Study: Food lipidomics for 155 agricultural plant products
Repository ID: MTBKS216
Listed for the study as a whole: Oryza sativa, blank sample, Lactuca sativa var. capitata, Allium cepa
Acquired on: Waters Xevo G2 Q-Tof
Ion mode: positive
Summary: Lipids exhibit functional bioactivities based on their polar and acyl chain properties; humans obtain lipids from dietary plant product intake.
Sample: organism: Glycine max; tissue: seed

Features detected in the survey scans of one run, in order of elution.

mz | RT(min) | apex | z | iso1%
187.0961 | 3.15 | 6.5e2 | - | -
304.1743 | 3.15 | 6.0e2 | - | -
181.0869 | 3.15 | 5.3e2 | - | -
129.1006 | 3.17 | 9.2e2 | - | -
419.3063 | 3.17 | 8.6e2 | - | -
209.0799 | 3.17 | 8.2e2 | - | -
490.3849 | 3.17 | 6.6e2 | - | -
681.4668 | 3.18 | 1.3e3 | - | -
643.4559 | 3.18 | 9.3e2 | - | -
618.5110 | 3.19 | 3.1e3 | 1 | 41
261.1478 | 3.19 | 2.3e3 | - | -
422.3209 | 3.19 | 1.6e3 | - | -
649.5152 | 3.19 | 1.1e3 | - | -
478.3491 | 3.19 | 9.1e2 | - | -
115.0736 | 3.19 | 7.5e2 | - | -
685.4301 | 3.19 | 7.1e2 | - | -
800.5526 | 3.19 | 6.5e2 | - | -
199.1689 | 3.19 | 6.4e2 | - | -
113.1336 | 3.19 | 6.4e2 | - | -
524.3857 | 3.19 | 5.8e2 | - | -
616.4887 | 3.19 | 5.5e2 | - | -
311.2934 | 3.21 | 3.2e3 | - | -
167.0329 | 3.21 | 2.7e3 | - | -
450.3537 | 3.21 | 2.0e3 | 1 | 31
685.4374 | 3.21 | 1.3e3 | - | -
155.1052 | 3.21 | 1.3e3 | - | -
239.1295 | 3.21 | 8.9e2 | - | -
213.1523 | 3.21 | 7.6e2 | - | -
394.2849 | 3.21 | 7.2e2 | - | -
524.3918 | 3.21 | 7.2e2 | - | -
449.3359 | 3.23 | 3.2e3 | - | -
429.2371 | 3.23 | 2.3e3 | - | -
436.3383 | 3.23 | 2.2e3 | 1 | 31
613.4748 | 3.23 | 1.8e3 | - | -
698.5488 | 3.23 | 1.5e3 | - | -
229.1388 | 3.23 | 1.1e3 | - | -
619.4987 | 3.23 | 1.0e3 | - | -
205.0886 | 3.23 | 9.3e2 | - | -
647.4805 | 3.23 | 6.9e2 | - | -
415.3564 | 3.23 | 6.4e2 | - | -
738.5031 | 3.23 | 6.4e2 | - | -
632.4898 | 3.25 | 1.6e3 | - | -
190.9565 | 3.25 | 1.1e3 | - | -
533.4199 | 3.25 | 1.1e3 | - | -
682.5200 | 3.25 | 1.1e3 | - | -
423.3249 | 3.25 | 8.4e2 | - | -
575.4337 | 3.26 | 3.1e3 | - | -
692.5015 | 3.26 | 1.5e3 | - | -
114.0906 | 3.26 | 1.2e3 | - | -
388.3378 | 3.26 | 8.8e2 | - | -
129.1053 | 3.26 | 8.1e2 | - | -
257.1370 | 3.26 | 6.2e2 | - | -
146.9794 | 3.26 | 5.3e2 | - | -
267.1486 | 3.29 | 1.0e3 | - | -
167.1073 | 3.29 | 9.4e2 | - | -
223.1294 | 3.29 | 5.7e2 | - | -
197.1566 | 3.30 | 7.0e2 | - | -
201.1147 | 3.30 | 6.8e2 | - | -
612.4948 | 3.30 | 5.4e2 | - | -
629.4744 | 3.32 | 3.2e3 | - | -
613.4466 | 3.32 | 2.0e3 | - | -
608.4807 | 3.32 | 1.8e3 | 1 | 55
422.3129 | 3.32 | 1.8e3 | - | -
685.4505 | 3.32 | 1.7e3 | - | -
705.5414 | 3.32 | 1.6e3 | - | -
775.5717 | 3.32 | 1.4e3 | - | -
251.1836 | 3.32 | 9.8e2 | - | -
241.1429 | 3.32 | 8.3e2 | - | -
782.5929 | 3.32 | 5.8e2 | - | -
608.4898 | 3.34 | 2.4e3 | 1 | 48
872.5240 | 3.34 | 2.1e3 | - | -
229.1434 | 3.34 | 1.3e3 | - | -
185.1168 | 3.34 | 1.2e3 | - | -
405.2981 | 3.34 | 8.1e2 | - | -
151.0966 | 3.34 | 7.0e2 | - | -
165.0880 | 3.34 | 6.3e2 | - | -
678.5174 | 3.34 | 6.2e2 | - | -
225.1097 | 3.34 | 6.2e2 | - | -
772.5489 | 3.36 | 2.4e3 | - | -
429.3681 | 3.36 | 1.8e3 | - | -
602.3917 | 3.36 | 6.7e2 | - | -
255.1557 | 3.36 | 6.5e2 | - | -
179.1083 | 3.36 | 6.3e2 | - | -
318.1875 | 3.36 | 5.6e2 | - | -
190.9522 | 3.38 | 1.7e3 | - | -
171.1017 | 3.38 | 9.1e2 | - | -
171.1540 | 3.38 | 8.0e2 | - | -
658.5083 | 3.38 | 6.9e2 | - | -
239.1302 | 3.38 | 6.4e2 | - | -
253.1460 | 3.38 | 6.3e2 | - | -
245.1386 | 3.38 | 6.0e2 | - | -
649.5050 | 3.41 | 2.6e3 | - | -
707.5542 | 3.41 | 1.4e3 | 1 | 67
205.0855 | 3.41 | 1.3e3 | - | -
141.0881 | 3.41 | 8.5e2 | - | -
253.1417 | 3.41 | 5.7e2 | - | -
111.0812 | 3.41 | 5.6e2 | - | -
632.4794 | 3.43 | 1.7e3 | - | -
573.4488 | 3.46 | 2.8e3 | - | -
620.5232 | 3.46 | 2.7e3 | 1 | 28
588.4596 | 3.46 | 1.6e3 | - | -
615.4478 | 3.46 | 1.1e3 | - | -
645.4666 | 3.46 | 1.1e3 | - | -
615.4805 | 3.46 | 8.1e2 | - | -
267.1431 | 3.46 | 8.0e2 | - | -
246.1700 | 3.46 | 8.0e2 | - | -
195.1366 | 3.46 | 6.8e2 | - | -
975.7364 | 3.46 | 5.6e2 | - | -
185.0798 | 3.46 | 5.3e2 | - | -
658.5441 | 3.46 | 5.3e2 | - | -
688.5545 | 3.49 | 1.9e3 | - | -
371.3098 | 3.49 | 1.4e3 | - | -
157.0842 | 3.49 | 1.1e3 | - | -
584.4911 | 3.49 | 1.0e3 | - | -
197.1187 | 3.49 | 7.2e2 | - | -
127.0749 | 3.49 | 6.0e2 | - | -
384.3423 | 3.49 | 5.4e2 | - | -
633.5061 | 3.52 | 3.1e3 | - | -
693.5286 | 3.52 | 2.3e3 | - | -
675.5326 | 3.52 | 6.2e2 | - | -
607.4886 | 3.56 | 2.6e3 | - | -
101.0601 | 3.56 | 6.8e2 | - | -
450.3327 | 3.56 | 6.5e2 | - | -
183.1021 | 3.58 | 1.3e3 | - | -
477.3676 | 3.58 | 1.2e3 | - | -
201.1126 | 3.58 | 9.5e2 | - | -
588.4721 | 3.58 | 8.7e2 | - | -
976.7302 | 3.60 | 2.3e3 | - | -
634.5095 | 3.60 | 1.5e3 | - | -
689.4826 | 3.60 | 7.8e2 | - | -
800.5832 | 3.60 | 7.6e2 | - | -
275.1560 | 3.60 | 6.9e2 | - | -
416.3685 | 3.63 | 2.4e3 | - | -
593.4960 | 3.63 | 2.3e3 | - | -
149.9314 | 3.63 | 2.0e3 | - | -
977.7460 | 3.63 | 1.5e3 | - | -
1022.6965 | 3.63 | 1.4e3 | - | -
277.2173 | 3.63 | 1.1e3 | - | -
709.5726 | 3.63 | 1.0e3 | - | -
652.5171 | 3.63 | 8.2e2 | - | -
662.5329 | 3.66 | 2.3e3 | - | -
239.1250 | 3.66 | 1.2e3 | - | -
137.0964 | 3.66 | 8.9e2 | - | -
309.2270 | 3.66 | 6.2e2 | - | -
167.0339 | 3.66 | 6.0e2 | - | -
653.4724 | 3.70 | 2.6e3 | - | -
978.7549 | 3.70 | 2.5e3 | 1 | 77
675.5162 | 3.70 | 1.2e3 | - | -
663.5250 | 3.70 | 8.9e2 | - | -
139.0444 | 3.70 | 5.4e2 | - | -
611.4645 | 3.73 | 3.6e3 | - | -
630.4651 | 3.73 | 1.1e3 | - | -
464.3769 | 3.73 | 1.0e3 | - | -
255.1604 | 3.73 | 7.5e2 | - | -
141.0941 | 3.73 | 6.9e2 | - | -
718.5234 | 3.77 | 2.6e3 | - | -
171.1492 | 3.77 | 1.4e3 | - | -
651.4584 | 3.77 | 1.3e3 | - | -
976.7452 | 3.77 | 8.9e2 | - | -
739.4945 | 3.77 | 8.3e2 | - | -
213.1162 | 3.77 | 7.3e2 | - | -
209.1192 | 3.77 | 6.9e2 | - | -
103.1124 | 3.77 | 6.6e2 | - | -
633.5130 | 3.80 | 3.5e3 | - | -
1024.7181 | 3.80 | 1.8e3 | - | -
157.0868 | 3.80 | 6.7e2 | - | -
577.4950 | 3.84 | 3.2e3 | - | -
622.5028 | 3.84 | 1.5e3 | - | -
559.4737 | 3.84 | 1.3e3 | - | -
974.7301 | 3.84 | 8.1e2 | - | -
449.3347 | 3.84 | 5.4e2 | - | -
664.5392 | 3.87 | 2.6e3 | - | -
586.5185 | 3.87 | 2.4e3 | - | -
747.5171 | 3.87 | 1.6e3 | - | -
731.5351 | 3.87 | 1.3e3 | - | -
195.1301 | 3.87 | 7.2e2 | - | -
674.5056 | 3.87 | 5.5e2 | - | -
740.5068 | 3.90 | 3.2e3 | - | -
880.5816 | 3.90 | 2.8e3 | - | -
672.5715 | 3.90 | 2.0e3 | - | -
676.5449 | 3.90 | 1.8e3 | - | -
980.7735 | 3.90 | 1.3e3 | - | -
139.0520 | 3.90 | 6.7e2 | - | -
447.3433 | 3.94 | 1.8e3 | - | -
677.5494 | 3.94 | 1.7e3 | - | -
407.3403 | 3.94 | 1.1e3 | - | -
573.4487 | 3.94 | 8.9e2 | - | -
711.4891 | 3.97 | 2.6e3 | - | -
430.3816 | 3.97 | 1.4e3 | - | -
662.5567 | 3.97 | 9.0e2 | - | -
954.6813 | 3.97 | 6.6e2 | - | -
668.5614 | 4.01 | 3.1e3 | - | -
698.5588 | 4.01 | 1.4e3 | - | -
139.0753 | 4.01 | 7.4e2 | - | -
267.1570 | 4.01 | 6.3e2 | - | -
393.2867 | 4.01 | 6.3e2 | - | -
280.1633 | 4.01 | 5.6e2 | - | -
573.4875 | 4.04 | 2.7e3 | - | -
577.5171 | 4.04 | 1.6e3 | - | -
606.5327 | 4.04 | 6.3e2 | - | -
